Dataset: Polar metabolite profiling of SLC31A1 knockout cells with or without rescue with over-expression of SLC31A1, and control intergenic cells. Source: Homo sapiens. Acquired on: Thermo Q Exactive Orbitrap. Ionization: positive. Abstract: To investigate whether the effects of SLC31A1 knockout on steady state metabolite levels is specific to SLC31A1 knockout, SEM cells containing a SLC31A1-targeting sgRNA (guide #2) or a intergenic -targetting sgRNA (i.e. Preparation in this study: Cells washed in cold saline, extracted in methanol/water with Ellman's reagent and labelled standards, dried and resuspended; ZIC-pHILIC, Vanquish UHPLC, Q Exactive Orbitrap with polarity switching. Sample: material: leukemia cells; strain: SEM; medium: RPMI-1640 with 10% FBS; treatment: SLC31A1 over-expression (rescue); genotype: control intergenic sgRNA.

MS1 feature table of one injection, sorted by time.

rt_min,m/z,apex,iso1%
2.77,186.099,6.5e5,-
2.77,325.123,5.9e5,-
2.77,342.022,5.1e5,-
2.77,147.113,2.8e5,-
2.77,356.037,2.5e5,-
2.77,481.188,2.4e5,-
2.80,188.086,3.0e5,-
2.80,205.097,2.5e5,-
2.83,131.082,2.7e6,-
2.83,169.061,8.6e5,-
2.83,140.034,4.8e5,-
2.83,155.054,3.2e5,-
2.85,229.104,3.1e6,8
2.85,261.131,1.6e6,-
2.85,293.157,1.4e6,-
2.85,471.204,1.4e6,17
2.85,200.078,5.4e5,-
2.85,112.112,3.6e5,-
2.85,543.237,3.5e5,-
2.85,213.123,3.4e5,-
2.88,313.137,2.4e6,-
2.88,297.995,7.5e5,-
2.88,284.110,4.5e5,-
2.88,469.188,4.2e5,-
2.88,395.140,3.8e5,-
2.88,568.993,3.7e5,-
2.88,243.120,3.0e5,-
2.88,136.100,2.6e5,-
2.88,459.205,2.5e5,-
2.91,155.092,3.3e6,-
2.91,156.077,3.1e6,-
2.91,179.093,2.6e6,-
2.91,96.044,2.4e6,-
2.91,193.108,2.3e6,-
2.91,138.066,2.3e6,-
2.91,181.108,2.2e6,-
2.91,169.108,2.0e6,-
2.91,197.103,1.9e6,-
2.91,145.097,1.7e6,-
2.91,142.098,1.6e6,-
2.91,209.103,1.6e6,-
2.91,153.077,1.5e6,-
2.91,194.104,1.4e6,-
2.91,165.077,1.4e6,-
2.91,183.088,1.4e6,-
2.91,208.119,1.4e6,-
2.91,184.108,1.3e6,-
2.91,220.119,1.3e6,-
2.91,123.066,1.3e6,-
2.91,159.088,1.3e6,-
2.91,171.088,1.3e6,-
2.91,176.093,1.3e6,-
2.91,177.113,1.0e6,-
2.91,223.119,9.2e5,-
2.91,352.321,6.9e5,-
2.91,143.045,4.9e5,-
2.91,138.074,3.7e5,-
2.91,102.091,3.1e5,-
2.93,431.037,2.1e6,22
2.93,268.960,1.7e6,-
2.93,217.093,6.3e5,-
2.93,203.183,5.4e5,-
2.93,224.103,4.6e5,-
2.93,159.121,4.2e5,-
2.93,239.075,3.7e5,-
2.93,115.095,3.5e5,-
2.93,514.932,2.6e5,-
2.96,108.068,4.7e5,-
2.96,314.141,2.8e5,-
2.96,197.064,2.4e5,-
2.99,422.247,3.0e5,-
3.01,168.113,3.3e6,-
3.01,149.082,3.3e6,-
3.01,126.103,3.2e6,-
3.01,197.103,3.1e6,-
3.01,141.077,2.9e6,-
3.01,145.097,2.9e6,-
3.01,138.103,2.9e6,-
3.01,220.119,2.8e6,-
3.01,74.096,2.8e6,-
3.01,191.093,2.8e6,-
3.01,99.055,2.8e6,-
3.01,194.104,2.7e6,-
3.01,165.077,2.7e6,-
3.01,158.092,2.7e6,-
3.01,182.092,2.6e6,-
3.01,102.066,2.6e6,-
3.01,142.097,2.6e6,-
3.01,150.103,2.6e6,-
3.01,164.082,2.6e6,-
3.01,116.082,2.5e6,-
3.01,153.077,2.5e6,-
3.01,165.113,2.5e6,-
3.01,175.098,2.5e6,-
3.01,208.119,2.5e6,-
3.01,209.103,2.5e6,-
3.01,190.108,2.4e6,-
3.01,205.108,2.4e6,-
3.01,206.104,2.3e6,-
3.01,184.108,2.3e6,-
3.01,89.071,2.3e6,-
3.01,207.124,2.3e6,-
3.01,168.077,2.3e6,-
3.01,144.077,2.3e6,-
3.01,183.088,2.3e6,-
3.01,164.093,2.2e6,-
3.01,142.061,2.2e6,-
3.01,87.055,2.2e6,-
3.01,104.107,2.2e6,-
3.01,148.087,2.1e6,-
3.01,195.088,2.1e6,-
3.01,123.066,2.1e6,-
3.01,129.066,2.1e6,-
3.01,211.119,2.1e6,-
3.01,113.107,2.0e6,-
3.01,130.098,2.0e6,-
3.01,204.159,2.0e6,-
3.01,178.109,1.9e6,-
3.01,144.113,1.9e6,-
3.01,202.109,1.9e6,-
3.01,172.108,1.8e6,-
3.01,139.087,1.8e6,-
3.01,176.093,1.8e6,-
3.01,223.119,1.8e6,-
3.01,178.097,1.7e6,-
3.01,186.149,1.7e6,-
3.01,177.113,1.7e6,-
3.01,195.124,1.7e6,-
3.01,224.114,1.7e6,-
3.01,185.103,1.7e6,-
3.01,232.119,1.7e6,-
3.01,145.043,1.7e6,-
3.01,171.088,1.6e6,-
3.01,153.113,1.6e6,-
3.01,180.077,1.6e6,-
3.01,236.114,1.6e6,-
3.01,87.092,1.6e6,-
3.01,213.099,1.5e6,-
3.01,124.051,1.5e6,-
3.01,183.124,1.5e6,-
3.01,103.050,1.5e6,-
3.01,169.097,1.5e6,-
3.01,129.102,1.5e6,-
3.01,99.092,1.4e6,-
3.01,196.108,1.4e6,-
3.01,217.120,1.4e6,-
3.01,75.055,1.4e6,-
3.01,146.092,1.4e6,-
3.01,161.082,1.4e6,-
3.01,218.104,1.4e6,-
3.01,180.088,1.4e6,-
3.01,222.135,1.3e6,-
3.01,180.113,1.3e6,-
3.01,227.114,1.3e6,-
3.01,109.076,1.3e6,-
3.01,130.061,1.3e6,-
3.01,234.135,1.3e6,-
3.01,222.099,1.3e6,-
3.01,174.087,1.3e6,-
3.01,156.113,1.3e6,-
3.01,210.099,1.3e6,-
3.01,238.130,1.3e6,-
3.01,199.119,1.2e6,-
3.01,194.092,1.2e6,-
3.01,86.060,1.2e6,-
3.01,141.102,1.2e6,-
3.01,200.103,1.2e6,-
3.01,192.124,1.2e6,-
3.01,207.088,1.2e6,-
3.01,235.119,1.2e6,-
3.01,233.115,1.2e6,-
3.01,259.130,1.1e6,-
3.01,186.087,1.1e6,-
3.01,189.113,1.1e6,-
3.01,134.071,1.1e6,-
3.01,177.077,1.1e6,-
3.01,247.130,1.1e6,-
3.01,159.076,1.1e6,-
3.01,139.050,1.1e6,-
3.01,212.114,1.1e6,-
3.01,248.114,1.1e6,-
3.01,212.103,1.1e6,-
3.01,113.082,1.0e6,-
3.01,196.119,1.0e6,-
3.01,108.056,1.0e6,-
3.01,182.104,1.0e6,-
3.01,216.124,1.0e6,-
3.01,246.135,1.0e6,-
3.01,173.092,1.0e6,-
3.01,198.087,1.0e6,-
3.01,127.032,1.0e6,-
3.01,226.130,9.8e5,-
3.01,188.093,9.8e5,-
3.01,147.076,9.6e5,-
3.01,188.103,9.6e5,-
3.01,199.083,9.3e5,-
3.01,225.135,9.0e5,-
3.01,102.055,8.7e5,-
3.01,160.072,8.7e5,-
3.01,242.223,8.7e5,-
3.01,203.103,8.5e5,-
3.01,245.114,8.4e5,-
3.01,265.141,8.3e5,-
3.01,173.103,8.2e5,-
3.01,192.087,8.1e5,-
3.01,215.114,8.0e5,-
3.01,243.135,8.0e5,-
3.01,229.119,8.0e5,-
3.01,251.125,7.7e5,-
3.01,204.088,7.6e5,-
3.01,244.119,7.4e5,-
3.01,153.102,7.3e5,-
3.01,234.099,7.3e5,-
3.01,210.087,7.3e5,-
3.01,239.114,7.1e5,-
3.01,213.087,7.0e5,-
3.01,252.109,7.0e5,-
3.01,176.082,6.9e5,-
3.01,181.072,6.8e5,-
3.01,208.108,6.8e5,-
3.01,125.035,6.6e5,-
3.01,187.098,6.6e5,-
3.01,217.108,6.6e5,-
3.01,230.140,6.3e5,-
3.01,127.098,6.3e5,-
3.01,203.093,6.2e5,-
3.01,146.118,6.2e5,-
3.01,190.098,6.2e5,-
3.01,123.092,6.1e5,-
3.01,253.129,6.0e5,-
3.01,120.056,6.0e5,-
3.01,192.077,5.4e5,-
3.01,227.103,5.1e5,-
3.01,226.119,5.1e5,-
3.01,206.093,5.0e5,-
3.01,284.934,4.3e5,-
3.01,132.065,4.0e5,-
3.01,135.055,3.9e5,-
3.01,84.044,3.9e5,-
3.01,222.088,3.7e5,-
3.01,269.099,3.6e5,-
3.01,257.150,3.5e5,-
3.01,297.129,3.4e5,-
3.04,313.123,2.9e6,9
3.04,259.115,1.4e6,-
3.04,387.171,1.2e6,-
3.04,310.049,1.1e6,-
3.04,307.038,7.9e5,-
3.04,227.066,7.7e5,-
3.04,284.197,4.8e5,-
3.04,101.017,4.8e5,-
3.04,352.060,4.3e5,-
3.04,314.181,3.6e5,-
3.04,155.075,3.3e5,-
3.04,601.267,3.2e5,-
3.04,134.081,2.9e5,-
3.04,212.055,2.8e5,-
3.04,365.189,2.4e5,-
3.07,125.017,3.2e5,-
3.07,290.269,2.4e5,-
3.12,235.913,4.5e5,-
3.12,248.078,3.9e5,-
3.12,761.994,3.0e5,-
3.12,307.100,2.6e5,-
3.12,244.992,2.4e5,-
3.15,324.065,1.8e6,12
3.15,246.170,1.4e6,-
3.15,349.111,1.0e6,-
3.15,154.043,6.7e5,-
3.15,529.235,6.5e5,-
3.15,233.915,5.8e5,-
3.15,385.156,5.0e5,-
3.15,354.337,4.7e5,-
3.15,96.056,3.3e5,-
3.15,186.160,2.9e5,-
3.15,336.326,2.7e5,-
3.15,218.081,2.7e5,-
3.15,595.243,2.6e5,-
3.15,231.120,2.5e5,-
3.17,385.169,9.4e5,-
3.17,239.175,7.2e5,-
3.17,372.032,3.9e5,-
3.17,311.108,3.9e5,-
3.17,551.217,3.3e5,-
3.17,245.099,2.9e5,-
3.20,120.066,2.4e6,-
3.20,355.064,1.2e6,20
3.20,156.065,9.9e5,-
3.20,179.104,7.6e5,-
3.20,171.149,7.2e5,-
3.20,247.094,6.1e5,-
3.20,250.093,5.7e5,-
3.20,90.055,5.5e5,-
3.20,160.087,5.5e5,-
3.20,119.060,5.3e5,-
3.20,146.081,3.6e5,-
3.20,263.096,3.5e5,-
3.20,103.955,2.8e5,-
3.25,115.123,4.0e5,-
3.25,479.184,3.0e5,-
3.25,504.888,2.9e5,-
3.28,103.087,2.7e6,-
3.28,117.066,2.6e6,-
3.28,164.067,5.0e5,-
3.28,113.067,4.9e5,-
3.28,113.067,4.3e5,-
3.28,96.064,2.7e5,-
3.31,238.107,7.5e5,-
3.31,137.090,6.2e5,-
3.31,333.163,5.5e5,-
3.31,114.068,4.7e5,-
3.31,511.210,4.5e5,-
3.31,431.385,3.5e5,-
3.33,439.178,8.6e5,-
3.33,229.155,6.4e5,-
3.33,367.145,4.0e5,-
3.33,272.110,3.8e5,-
3.33,155.045,3.2e5,-
3.33,188.128,3.0e5,-
3.36,215.139,4.8e5,-
3.36,113.074,3.4e5,-
3.36,328.006,3.1e5,-
3.39,355.145,3.0e6,13
3.39,301.137,1.1e6,-
3.39,248.135,6.8e5,-
3.39,142.620,3.4e5,-
3.41,126.103,3.3e6,-
3.41,87.092,2.5e6,-
3.41,128.118,2.4e6,-
3.41,283.113,1.9e6,-
3.41,149.071,1.5e6,-
3.41,153.113,1.5e6,-
3.41,211.080,1.2e6,-
3.41,142.050,1.1e6,-
3.41,327.048,1.0e6,-
3.41,427.178,3.4e5,-
3.41,108.044,2.4e5,-
3.44,143.154,2.9e5,-
3.44,113.017,2.7e5,-
3.47,110.071,3.1e6,-
3.47,117.066,2.3e6,-
3.47,155.093,2.0e6,-
3.47,221.103,2.0e6,-
3.47,156.077,1.9e6,-
3.47,131.081,1.3e6,-
3.47,115.087,1.2e6,-
3.47,220.119,9.6e5,-
3.47,142.097,9.5e5,-
3.47,141.077,9.4e5,-
3.47,158.092,8.5e5,-
3.47,116.082,8.4e5,-
3.47,211.119,7.0e5,-
3.47,261.131,5.6e5,-
3.47,201.098,4.2e5,-
3.47,248.114,4.0e5,-
3.47,143.093,3.7e5,-
3.47,374.110,3.7e5,-
3.47,599.058,3.5e5,-
3.47,187.108,3.5e5,-
3.47,231.135,3.3e5,-
3.47,214.109,3.2e5,-
3.47,74.079,3.0e5,-
3.47,234.098,3.0e5,-
3.47,100.051,2.9e5,-
3.47,193.134,2.6e5,-
3.47,488.890,2.5e5,-
3.49,204.123,3.3e6,10
3.49,104.071,2.9e6,-
3.49,211.140,1.1e6,-
3.49,346.079,9.1e5,-
3.49,199.071,8.1e5,-
3.49,639.025,7.4e5,31
3.49,217.104,6.8e5,-
3.49,116.071,5.4e5,-
3.49,174.099,3.4e5,-
3.49,602.043,3.2e5,-
3.49,530.011,2.8e5,-
3.52,175.054,1.8e6,-
3.52,167.081,1.6e6,-
3.52,157.043,8.4e5,-
3.52,172.072,5.3e5,-
3.52,393.066,4.1e5,-
3.52,272.060,2.8e5,-
3.54,153.066,1.3e6,-
3.54,472.916,8.4e5,-
3.54,234.077,6.5e5,-
3.54,900.860,6.5e5,34
3.54,134.081,6.2e5,-
3.54,144.065,5.7e5,-
3.54,373.169,5.5e5,-
3.54,585.017,5.4e5,-
3.54,445.202,4.5e5,-
3.54,106.086,3.4e5,-
3.54,139.073,3.2e5,-
3.54,315.088,3.2e5,-
3.54,316.042,3.0e5,-
3.57,498.880,1.3e6,-
3.57,457.202,6.5e5,-
3.57,340.060,4.5e5,-
3.57,894.852,4.3e5,-
